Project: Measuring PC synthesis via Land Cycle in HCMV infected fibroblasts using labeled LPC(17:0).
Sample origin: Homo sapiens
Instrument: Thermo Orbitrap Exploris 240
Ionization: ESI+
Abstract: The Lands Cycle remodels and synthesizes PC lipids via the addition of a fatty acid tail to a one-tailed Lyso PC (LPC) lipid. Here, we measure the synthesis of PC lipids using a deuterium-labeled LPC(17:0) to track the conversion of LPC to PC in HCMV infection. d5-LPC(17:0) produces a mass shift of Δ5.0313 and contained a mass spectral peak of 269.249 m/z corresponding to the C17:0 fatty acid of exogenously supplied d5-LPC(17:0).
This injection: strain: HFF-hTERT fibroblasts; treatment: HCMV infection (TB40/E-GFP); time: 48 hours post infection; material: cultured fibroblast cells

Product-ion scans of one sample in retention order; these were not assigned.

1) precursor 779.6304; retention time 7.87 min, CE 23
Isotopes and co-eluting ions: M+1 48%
184.0732 999
779.6306 251

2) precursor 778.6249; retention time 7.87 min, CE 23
184.0732 999
778.6223 130

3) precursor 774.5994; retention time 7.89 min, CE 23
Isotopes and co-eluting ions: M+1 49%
184.0732 999
774.5995 257

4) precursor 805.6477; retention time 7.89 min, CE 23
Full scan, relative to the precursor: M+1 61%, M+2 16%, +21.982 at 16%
184.0732 999
805.6461 255

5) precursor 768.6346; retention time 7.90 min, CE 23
164.0083 326
184.0733 999
185.0770 76
605.5496 93
627.5316 248
709.5175 58
725.5082 330
768.6323 248

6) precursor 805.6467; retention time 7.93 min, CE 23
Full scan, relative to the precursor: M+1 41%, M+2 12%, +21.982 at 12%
184.0731 999
185.0768 95

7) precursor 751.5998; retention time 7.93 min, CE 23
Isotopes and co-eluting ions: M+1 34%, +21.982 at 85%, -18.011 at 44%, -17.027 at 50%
184.0733 999
361.2736 532
392.2923 187
610.5807 861
611.5896 41
708.5009 98
751.5989 213

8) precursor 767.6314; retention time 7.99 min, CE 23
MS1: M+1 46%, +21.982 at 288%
184.0732 999
767.6320 388

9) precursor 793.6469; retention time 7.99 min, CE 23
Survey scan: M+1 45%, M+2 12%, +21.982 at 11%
184.0732 999
793.6471 249

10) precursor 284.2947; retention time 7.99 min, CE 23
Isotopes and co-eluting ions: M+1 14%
284.2945 999

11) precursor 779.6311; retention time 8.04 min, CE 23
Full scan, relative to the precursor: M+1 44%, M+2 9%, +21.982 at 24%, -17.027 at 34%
184.0732 999
779.6308 255

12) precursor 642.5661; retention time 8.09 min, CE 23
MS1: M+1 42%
102.1279 650
116.9639 369
135.0809 323
154.1695 307
186.2239 310
191.1075 842
202.0895 576
228.9649 670
251.8012 273
255.2889 295
277.7919 309
404.0565 324
425.3638 537
453.3933 449
475.2501 452
481.4268 529
587.9799 295
642.5740 999

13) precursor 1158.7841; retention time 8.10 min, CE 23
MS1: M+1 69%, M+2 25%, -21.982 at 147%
1158.7836 999

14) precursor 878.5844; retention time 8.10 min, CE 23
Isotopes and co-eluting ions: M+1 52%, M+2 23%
627.5315 70
751.5233 256
810.5969 999
811.5994 51

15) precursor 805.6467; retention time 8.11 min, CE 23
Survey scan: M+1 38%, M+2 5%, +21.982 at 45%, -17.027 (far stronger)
184.0731 999
805.6439 229

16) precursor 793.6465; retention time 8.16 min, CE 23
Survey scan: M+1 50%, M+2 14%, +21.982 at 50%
184.0732 999
793.6465 247

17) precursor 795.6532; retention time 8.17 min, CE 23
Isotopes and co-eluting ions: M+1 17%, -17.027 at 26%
184.0732 999
613.5155 111
737.5062 210

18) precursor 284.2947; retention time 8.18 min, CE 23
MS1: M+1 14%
284.2945 999

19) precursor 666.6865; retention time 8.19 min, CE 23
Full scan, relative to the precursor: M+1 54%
102.1277 184
281.2953 60
299.3055 67
309.3263 53
327.3369 78
496.2692 42
497.2725 116
498.2752 120
552.3309 89
553.3347 369
554.3376 603
565.5659 782
609.3969 273
610.3996 999
611.4005 64

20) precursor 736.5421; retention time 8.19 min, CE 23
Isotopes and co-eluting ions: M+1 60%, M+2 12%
146.9820 45
184.0733 910
185.0770 216
186.0777 91
202.0894 44
228.9658 42
551.3286 214
607.3905 803
608.3956 46
612.5691 51
613.5180 58
663.4526 999
664.4531 49
736.5318 94

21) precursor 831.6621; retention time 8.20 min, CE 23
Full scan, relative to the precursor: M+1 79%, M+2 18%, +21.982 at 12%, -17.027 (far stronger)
184.0732 999
831.6619 254

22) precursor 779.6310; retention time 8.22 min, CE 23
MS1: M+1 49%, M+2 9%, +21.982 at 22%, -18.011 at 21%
184.0732 999
779.6310 260

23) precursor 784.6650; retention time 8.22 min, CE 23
184.0732 999

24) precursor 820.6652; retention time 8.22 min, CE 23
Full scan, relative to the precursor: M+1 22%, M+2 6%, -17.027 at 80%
164.0083 107
184.0732 999
185.0770 82
679.5627 146
777.5389 151
820.6634 168

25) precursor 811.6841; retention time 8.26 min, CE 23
86.0964 40
146.9818 73
184.0732 999
628.5344 163
631.6202 44
752.5239 272
793.6706 41

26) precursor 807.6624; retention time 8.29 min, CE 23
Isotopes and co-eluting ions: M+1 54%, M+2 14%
184.0732 999
807.6635 261

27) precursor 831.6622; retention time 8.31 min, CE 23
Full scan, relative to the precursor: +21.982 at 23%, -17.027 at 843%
652.5992 254
776.5914 999

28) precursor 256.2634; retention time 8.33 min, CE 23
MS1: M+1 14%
256.2629 999

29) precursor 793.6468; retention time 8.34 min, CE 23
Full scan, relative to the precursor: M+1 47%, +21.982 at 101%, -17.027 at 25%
184.0731 999
793.6494 240

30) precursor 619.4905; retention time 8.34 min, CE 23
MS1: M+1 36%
619.4885 999
